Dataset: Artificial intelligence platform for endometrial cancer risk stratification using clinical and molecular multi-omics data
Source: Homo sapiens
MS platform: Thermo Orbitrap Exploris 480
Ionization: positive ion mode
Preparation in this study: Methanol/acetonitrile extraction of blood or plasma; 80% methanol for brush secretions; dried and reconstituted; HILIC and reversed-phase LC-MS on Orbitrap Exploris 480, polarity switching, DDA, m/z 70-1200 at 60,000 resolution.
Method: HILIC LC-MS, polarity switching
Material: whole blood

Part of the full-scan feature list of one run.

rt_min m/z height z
3.76 339.289 2.4e6 -
3.76 414.320 1.8e6 -
3.76 532.280 1.7e6 -
3.76 464.314 1.1e6 -
3.77 412.306 3.8e6 1
3.77 460.282 2.6e6 1
3.77 570.354 1.2e6 -
3.77 326.196 1.1e6 -
3.77 248.148 1.0e6 -
3.77 599.250 9.6e5 -
3.77 240.033 9.5e5 -
3.77 548.368 8.3e5 -
3.78 300.217 5.2e6 -
3.78 506.264 4.3e6 1
3.78 450.298 1.4e6 -
3.78 431.217 1.3e6 -
3.78 189.074 1.1e6 -
3.80 500.275 5.3e6 1
3.80 516.248 2.1e6 -
3.80 85.028 1.5e6 -
3.80 436.282 1.5e6 -
3.80 466.329 1.3e6 -
3.80 251.128 1.3e6 -
3.80 314.277 8.6e5 -
3.80 537.298 5.8e5 -
3.81 569.343 9.4e5 -
3.81 282.280 6.0e5 -
3.81 577.482 5.4e5 -
3.81 1116.565 5.2e5 -
3.82 358.259 5.1e6 1
3.82 476.276 3.3e6 1
3.82 562.326 2.8e6 1
3.82 759.572 2.8e6 -
3.82 547.358 2.4e6 -
3.82 566.322 1.7e6 1
3.82 229.144 1.4e6 -
3.82 559.299 1.4e6 -
3.82 584.334 1.1e6 -
3.82 492.248 8.9e5 -
3.82 538.230 8.2e5 -
3.82 574.317 7.8e5 -
3.82 452.277 7.5e5 -
3.82 118.065 6.4e5 -
3.82 582.294 5.6e5 -
3.82 235.108 5.3e5 -
3.82 498.257 5.1e5 -
3.83 388.306 4.6e6 1
3.83 454.328 3.0e6 1
3.83 560.310 1.7e6 -
3.83 483.248 1.5e6 -
3.83 487.279 8.8e5 -
3.83 410.290 7.9e5 -
3.83 201.164 6.5e5 -
3.83 521.420 6.4e5 -
3.84 339.268 3.3e6 1
3.84 450.321 2.3e6 1
3.84 321.257 1.5e6 1
3.84 495.379 1.3e6 -
3.84 582.318 8.5e5 -
3.84 967.636 6.4e5 -
3.84 377.146 5.7e5 -
3.84 275.143 5.2e5 -
3.85 384.274 4.3e6 -
3.85 583.255 2.4e6 1
3.85 560.335 1.7e6 1
3.85 356.243 1.7e6 1
3.85 510.259 1.4e6 -
3.85 279.232 7.7e5 -
3.85 439.364 7.1e5 -
3.85 279.132 5.5e5 -
3.85 531.365 5.4e5 -
3.86 488.277 3.9e6 1
3.86 494.286 1.9e6 1
3.86 440.313 1.1e6 -
3.86 127.050 6.7e5 -
3.86 257.150 6.6e5 -
3.87 510.319 1.8e6 -
3.87 174.103 1.8e6 1
3.87 617.475 6.3e5 1
3.87 166.072 6.1e5 -
3.87 796.525 6.0e5 -
3.87 205.064 5.9e5 -
3.87 116.107 5.7e5 -
3.88 528.329 1.5e6 -
3.88 130.065 9.3e5 -
3.88 781.556 6.7e5 -
3.89 562.349 2.7e6 1
3.89 621.232 8.6e5 1
3.89 490.207 8.2e5 -
3.89 382.258 7.9e5 -
3.89 332.117 7.8e5 -
3.91 114.066 5.0e6 -
3.91 100.112 3.6e6 1
3.91 175.071 1.3e6 -
3.91 578.322 1.3e6 -
3.91 159.076 9.4e5 -
3.91 537.339 6.5e5 -
3.91 127.098 5.4e5 -
3.91 269.088 5.2e5 -
3.92 307.044 5.5e6 1
